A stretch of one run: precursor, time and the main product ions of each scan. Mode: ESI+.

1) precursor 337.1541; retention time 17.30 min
**Tall** 337.1545
**Medium** 319.2632; 123.1162; 109.1006; 95.0848; 135.0805; 149.1325; 135.1160; 161.1329; 107.0854; 121.1005
**Short** 319.2199; 155.1104; 97.1002; 215.2597; 98.9646

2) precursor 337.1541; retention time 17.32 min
**Tall** 319.2235
**Medium** 277.1992; 279.2279; 301.3012; 281.2134; 295.2774; 320.3060; 263.2365; 249.0260; 264.9529; 215.1600; 291.2587; 195.2280
**Short** 193.0757; 278.1690

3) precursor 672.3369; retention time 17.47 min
**Tall** 617.2933; 655.4462; 654.3388
**Medium** 587.4109; 614.3615; 613.3322; 637.4344; 574.4434; 626.0078; 385.1021; 452.7467; 636.4535; 612.3431; 561.3086; 628.7489; 446.2655; 586.2421; 588.2150; 347.2185; 460.4176; 540.2516; 515.4413

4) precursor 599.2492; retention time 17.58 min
**Tall** 184.0726
**Medium** 543.1885; 185.0763; 313.1192; 599.2496; 369.1807
**Short** 487.1285

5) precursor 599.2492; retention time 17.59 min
**Tall** 543.2208; 183.9854
**Medium** 487.4801; 581.2981; 460.4766; 582.2765; 184.9767; 539.2001; 590.9006; 554.3300; 541.3741; 313.2300
**Short** 514.1207; 544.1576; 553.4734

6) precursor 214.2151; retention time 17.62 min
**Tall** 197.1729
**Medium** 196.0351; 179.1555; 157.0788; 158.0400; 161.1219; 156.2051; 172.8278; 99.0811
**Short** 85.0469; 122.8872; 139.0806

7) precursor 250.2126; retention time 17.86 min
**Tall** 233.1214; 232.1528
**Medium** 215.1148; 194.0899; 193.1629; 208.0757; 176.1565; 166.1564; 164.1177; 138.1739; 109.1062; 123.0694; 192.1997; 191.0164; 189.8378; 152.0497; 204.0988; 128.0819; 161.1075; 164.9954; 175.1270; 95.0339

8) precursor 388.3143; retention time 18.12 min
**Tall** 371.1887; 370.2276
**Medium** 328.2938; 314.3546; 346.2452; 361.2413; 332.2184; 352.2871; 372.2872; 342.3229; 288.2533; 343.2628; 265.1300
**Short** 316.3712; 347.2665; 207.0353; 204.0298; 329.1879

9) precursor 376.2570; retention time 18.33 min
**Tall** 316.1778; 358.2709
**Medium** 359.2615; 293.1897; 320.2303; 317.1854; 334.2537; 341.2983; 319.1344; 302.2173; 340.4192
**Short** 209.1667; 292.2165

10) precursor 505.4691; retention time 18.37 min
**Tall** 365.2949; 421.2059; 422.1579; 128.9529
**Medium** 363.2862; 364.2903; 166.0891; 443.9049; 139.9335; 206.9766; 279.6977; 386.3613; 356.2499; 424.1617; 403.9686; 106.8835; 110.8981; 280.2362

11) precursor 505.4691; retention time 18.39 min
**Tall** 365.2895; 279.1658; 278.2103; 488.3430; 489.3802; 393.2936
**Medium** 421.4042; 363.2947; 364.3113; 422.2345; 446.4060; 450.3185; 262.2998; 409.3978; 449.4516; 261.3150; 228.2426; 460.3812; 391.8721; 470.5446; 244.2230; 424.2001

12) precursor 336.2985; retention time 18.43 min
**Tall** 318.3568; 319.2903
**Medium** 276.1245; 198.1404; 294.2968; 291.2341; 334.2196; 210.1085; 292.1403; 152.0245; 214.2615; 194.1577; 249.1308; 293.1199; 263.2244; 279.2218; 290.1678
**Short** 186.1612; 301.2816; 195.1099; 206.1536; 224.2564

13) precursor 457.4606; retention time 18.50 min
**Tall** 229.2042; 230.2081; 228.1886

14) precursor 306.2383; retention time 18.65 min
**Tall** 289.2879; 288.1531
**Medium** 246.1336; 251.0692; 222.1276; 250.1217; 194.1359; 210.1834; 260.1145; 164.0364; 278.3160; 264.2163; 270.1880; 218.0221; 184.0361; 236.1649; 265.1215; 249.1222; 191.1555
**Short** 205.2226; 123.0668; 124.0551

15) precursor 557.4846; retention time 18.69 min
**Tall** 540.4045; 330.2356; 539.4309; 279.2588; 278.3056; 443.4635; 497.3402; 419.3607; 499.0680
**Medium** 262.2520; 329.2724; 502.3633; 363.2827; 465.3268; 483.4287; 516.0191; 280.1985; 261.2315; 469.3954; 244.2295; 511.5292; 201.2372

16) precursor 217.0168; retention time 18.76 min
**Tall** 161.0757; 147.0454; 133.0510; 135.0804; 199.1926; 175.0789; 173.0764; 157.0347; 189.1915; 121.0612; 155.1207; 119.0914
**Medium** 95.0701; 146.1899; 200.1472; 105.0345; 198.1890; 107.1283; 109.1402; 145.1375; 176.0375
**Short** 111.1319

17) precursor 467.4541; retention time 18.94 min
**Tall** 240.1710; 228.1566
**Medium** 353.0993; 449.3043; 353.9802; 407.3660; 431.3513; 362.3835; 459.0696; 450.3783

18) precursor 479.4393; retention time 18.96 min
**Tall** 420.3215; 251.2245; 419.3220; 252.2346; 250.2037; 461.3917
**Medium** 421.3321; 462.4767; 367.2681; 340.0342; 125.0765
**Short** 278.2761; 443.4899; 437.3847; 405.2073; 423.1891

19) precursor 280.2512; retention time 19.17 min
**Tall** 263.1974; 262.2117; 245.2018
**Medium** 244.1816

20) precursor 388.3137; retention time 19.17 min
**Tall** 388.3174
**Medium** 300.2269; 111.9207; 133.0854; 332.1510
**Short** 371.2308; 96.9913; 206.2568; 125.8599; 146.0575; 150.0543; 246.1137

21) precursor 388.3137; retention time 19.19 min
**Tall** 371.2109; 370.1836
**Medium** 235.2801; 374.3574; 328.2313; 332.1971; 346.3706; 184.9259; 331.2719; 264.9095; 325.3115; 296.3160
**Short** 372.1294; 300.1464; 343.2602

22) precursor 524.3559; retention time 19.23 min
**Tall** 184.0061; 506.3862
**Medium** 184.9840; 185.9731
**Short** 507.4348; 339.2796

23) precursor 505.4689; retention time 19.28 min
**Tall** 446.2721; 174.1268; 364.2922; 250.2519
**Medium** 175.1286; 163.0143; 445.2692; 181.0247; 267.1642; 447.2710; 109.0992; 90.0454; 245.8727; 144.9249; 181.0562; 411.4094; 223.1476; 263.8909; 273.9398

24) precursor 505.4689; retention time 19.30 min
**Tall** 488.3298; 487.3449; 446.3586; 364.2985
**Medium** 445.3175; 447.3572; 228.2544; 250.2145; 278.2697; 174.0999; 443.5042; 448.3868; 417.2941; 459.4474; 424.4265; 363.3284; 251.2355; 460.7209; 462.4530
**Short** 331.2123; 469.3186; 449.2053

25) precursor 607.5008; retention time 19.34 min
**Tall** 589.4814; 590.6080; 551.3412
**Medium** 523.4774; 598.7438; 571.6263; 547.4443; 522.2818; 576.5206; 494.5189; 591.4586; 278.1985; 184.0000; 294.2826; 572.4791; 531.4702; 413.3691; 266.2081; 328.3306; 392.3378; 487.3699; 280.2921

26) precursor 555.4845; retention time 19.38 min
**Tall** 497.3409; 278.2008
**Medium** 261.1922; 538.5536; 243.2137; 537.5433; 495.3955; 327.2575

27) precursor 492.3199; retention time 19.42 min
**Tall** 475.3626
**Medium** 474.6981

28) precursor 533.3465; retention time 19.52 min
**Tall** 515.4077; 473.3807; 524.9144
**Medium** 477.3245; 516.2708; 487.2994; 392.1745; 514.5207; 489.5090; 488.3450; 497.5015; 457.2141; 405.4411; 475.3631; 472.1859; 461.4295; 339.1861; 476.2876; 501.4829; 403.3502; 399.4149; 413.3024

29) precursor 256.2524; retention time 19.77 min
**Tall** 238.1876; 220.1740; 239.1680
**Medium** 221.2115; 237.2830
**Short** 164.0627

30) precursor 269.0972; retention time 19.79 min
**Tall** 251.2097; 233.2288; 252.2888
**Medium** 193.2211; 149.1241; 123.0576; 137.1353; 234.2971; 111.1338; 109.0174; 125.0686; 167.1143; 235.2625; 209.2014; 163.1423
**Short** 165.2057

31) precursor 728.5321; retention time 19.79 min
**Tall** 363.1704; 330.9596
**Medium** 307.1080; 419.2324; 390.0339

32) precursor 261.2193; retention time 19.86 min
**Tall** 243.2041
**Medium** 163.1182; 149.0568; 135.0580; 161.0839; 173.1049; 177.1088; 121.0309; 147.0778; 187.0961
**Short** 159.0772; 233.2200; 175.1061

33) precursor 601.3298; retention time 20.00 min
**Tall** 184.0725
**Medium** 185.0770; 341.3032; 310.1674; 312.1615; 335.0728; 184.0264
**Short** 304.9442; 186.0208; 220.1293; 131.8670

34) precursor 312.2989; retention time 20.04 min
**Tall** 284.3227; 294.3004; 295.2154
**Medium** 276.2886; 252.2387; 152.1629; 256.2289; 267.3214; 242.2101; 253.2030; 270.1754; 209.0954
**Short** 186.0934; 138.1013; 255.1322; 123.1509; 214.1406; 165.2099; 200.1197

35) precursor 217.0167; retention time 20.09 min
**Tall** 199.1519; 161.1496; 175.0608; 173.0939; 157.0347; 155.0291; 147.0748; 189.2393; 135.0768
**Medium** 133.0439; 129.0138; 123.1407; 174.0525; 119.1418; 121.1135; 95.1046; 157.8970; 176.1856; 137.1274; 171.1888; 149.1904; 111.1131

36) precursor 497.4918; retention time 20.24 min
**Tall** 184.0727; 104.1064; 244.9408; 242.9440
**Medium** 185.0764; 243.9402; 364.0191; 203.1386; 365.0201; 105.1096; 479.3302; 243.2505; 441.2177; 255.2507; 336.0234; 460.2103
**Short** 437.2517; 255.1205

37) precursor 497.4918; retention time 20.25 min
**Tall** 255.2272; 256.2195; 479.4071; 254.1914; 243.2115
**Medium** 242.2113; 244.1850; 437.2417; 441.2260; 183.9876; 480.4847

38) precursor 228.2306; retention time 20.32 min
**Tall** 211.1370; 210.1407; 193.1909; 88.0220; 175.1693
**Medium** 102.0303; 97.1021; 182.1620; 100.1216; 116.0794; 186.1572; 158.1522; 128.0871
**Short** 138.9758; 56.9546

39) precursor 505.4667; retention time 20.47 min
**Tall** 447.2217; 184.0728; 462.2571; 264.2287
**Medium** 186.9293; 376.1671; 350.9619; 384.2248; 357.0827; 411.0992; 147.9994; 319.0230; 464.5526; 127.1112

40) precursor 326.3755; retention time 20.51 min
**Tall** 298.3259; 308.2806
**Medium** 309.2552; 291.2437

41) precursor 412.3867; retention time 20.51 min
**Tall** 242.0935; 301.1069
**Medium** 301.1393; 217.0165; 218.0193; 352.2121; 241.0838; 189.0133
**Short** 158.9024; 111.9228; 390.1285; 220.0137

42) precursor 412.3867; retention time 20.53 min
**Tall** 394.3444; 395.4055; 301.1062
**Medium** 352.3712; 218.0100; 217.0483; 349.3793; 242.0631; 377.2524; 374.4562; 353.3271; 354.2925; 356.3065; 324.3682; 370.2921; 339.2669; 269.2415; 150.0364; 367.4403; 329.2686; 357.2827; 225.1414

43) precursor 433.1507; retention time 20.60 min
**Tall** 377.1080; 335.2116; 279.1068; 321.0587
**Medium** 244.9928; 215.1139; 271.2253; 223.0569

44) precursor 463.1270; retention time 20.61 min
**Tall** 318.2395; 193.0123; 184.2368; 445.3631; 226.1785; 109.1011; 165.8128; 134.0189; 406.1500; 332.2525; 353.7752; 108.1284; 177.1204; 322.2207; 100.0533

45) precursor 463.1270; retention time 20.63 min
**Tall** 445.4084
**Medium** 444.3927; 446.2678; 403.3954; 405.3452; 193.0094; 255.1458; 417.4982; 427.4438; 420.3392; 407.3363; 375.4489; 389.3582; 302.2793; 361.4188; 297.1813; 319.2262; 291.3095
**Short** 404.4134; 347.2772; 431.3001; 349.3691

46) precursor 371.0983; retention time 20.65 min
**Tall** 195.0354; 285.0085; 266.9980; 116.9674
**Medium** 315.1576; 355.0683; 281.0495; 287.1627; 268.9485; 299.0607
**Short** 149.0443

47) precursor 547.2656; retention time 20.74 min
**Tall** 491.3101; 529.4628; 530.5089; 489.5027
**Medium** 487.3969; 490.4635; 528.5477; 293.2720; 459.3473; 462.2218; 503.4828; 488.4847; 292.2314; 465.3125; 220.9244; 511.4131; 538.4980; 502.4380; 441.4391; 473.4520; 519.3934
**Short** 486.4409

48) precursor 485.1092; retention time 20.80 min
**Tall** 243.1822; 242.1778
**Medium** 467.3451; 244.1593; 466.4593; 132.9754; 468.3192; 427.2967; 425.3436

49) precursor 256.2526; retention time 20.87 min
**Tall** 239.1607; 238.1668; 221.1539; 220.1581
**Medium** 219.1227

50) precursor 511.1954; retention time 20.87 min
**Tall** 455.1338; 511.1961
**Medium** 184.0724

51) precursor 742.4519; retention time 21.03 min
**Tall** 724.6792; 657.3124; 630.6755; 502.3912; 725.6180; 684.4883; 683.7589
**Medium** 658.0908; 489.4002; 440.6802; 698.8442; 433.4085; 501.2701; 473.4877; 640.6685; 707.5610; 700.1509; 291.3532; 727.4357; 697.7934; 184.0332; 575.4789

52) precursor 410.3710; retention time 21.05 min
**Tall** 350.3224; 352.3292; 392.3217; 369.1486
**Medium** 217.0389; 393.2304; 338.2831; 351.3762
**Short** 307.3091

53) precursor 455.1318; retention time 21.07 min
**Tall** 437.3767; 373.2198
**Medium** 436.4621; 395.2780; 375.2454; 213.1306; 397.2984; 399.2900; 381.3938; 438.4899; 323.2248; 367.2441; 419.3914; 315.3738; 383.3606; 338.2629; 393.3093; 247.2020; 337.3928; 297.3160; 409.4360; 227.1021

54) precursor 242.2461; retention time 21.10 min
**Tall** 88.0426; 101.9975
**Medium** 116.0619; 225.2515; 200.1120; 158.1100; 144.0492; 186.1225; 130.0573; 224.2032; 114.0647; 100.0768; 135.0866; 172.2176; 149.1140; 71.0701; 54.9304
**Short** 177.0994

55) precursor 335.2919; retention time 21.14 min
**Tall** 317.2766
**Medium** 299.3430; 123.0816; 251.2225; 179.1043; 279.1763; 95.0145; 108.9951; 137.0693; 223.1550; 209.1407; 265.2679; 235.1946; 237.2091; 151.1427; 289.2784; 193.1170; 81.0634; 221.1893; 219.2077; 203.0799; 165.0798

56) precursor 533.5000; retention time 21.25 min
**Tall** 280.2726; 254.2457
**Medium** 263.2414; 245.2164; 515.4869

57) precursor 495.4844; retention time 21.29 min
**Tall** 478.3486; 477.3521; 254.1379; 435.3281
**Medium** 439.2453; 421.3609; 242.2964; 289.0976; 363.2783; 440.3420; 407.2384; 436.3209; 405.3136; 423.3652; 367.2461; 379.2754; 183.9714
**Short** 325.2910; 437.2111; 377.1642; 321.1635; 309.1807

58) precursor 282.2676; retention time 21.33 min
**Tall** 264.2214; 265.2262; 246.2176; 247.2312
**Medium** 263.3005; 222.1876
**Short** 245.2572

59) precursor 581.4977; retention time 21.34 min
**Tall** 564.4213; 563.4452; 184.0768; 521.4938
**Medium** 440.7010; 523.4474; 302.2659; 484.4694; 565.1403; 442.7384; 449.4887; 535.4783; 525.3588; 439.5106; 545.4565; 493.4847; 463.4235; 497.2973; 461.4480; 522.5438; 524.6024; 565.8644

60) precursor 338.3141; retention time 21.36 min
**Tall** 320.3557; 321.3776; 226.0816
**Medium** 296.1965; 240.1316; 282.2547; 212.1214; 303.3510; 278.3088; 268.1743; 279.2017; 310.3404; 275.2355; 292.3463; 172.0288; 280.1870; 266.1243; 228.0359; 235.1870; 276.2306; 186.0236; 250.2597

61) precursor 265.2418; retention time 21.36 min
**Tall** 265.2430
**Medium** 246.2290
**Short** 222.9759; 247.2324; 96.0885

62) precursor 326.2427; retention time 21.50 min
**Tall** 326.2442
**Medium** 298.3093

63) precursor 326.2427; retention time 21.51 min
**Tall** 298.3467; 308.2722
**Medium** 309.2760; 307.2921; 291.3409
**Short** 270.2095

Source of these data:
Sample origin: Homo sapiens
Instrument: LTQ Orbitrap Velos
Study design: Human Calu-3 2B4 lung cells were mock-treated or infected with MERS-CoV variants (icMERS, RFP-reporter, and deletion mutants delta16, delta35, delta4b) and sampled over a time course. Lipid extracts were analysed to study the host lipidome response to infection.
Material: Calu-3 2B4 cells
Treatment: icMERS-CoV infection
Time: 24 hours
Method: lipidomics, positive mode
Study: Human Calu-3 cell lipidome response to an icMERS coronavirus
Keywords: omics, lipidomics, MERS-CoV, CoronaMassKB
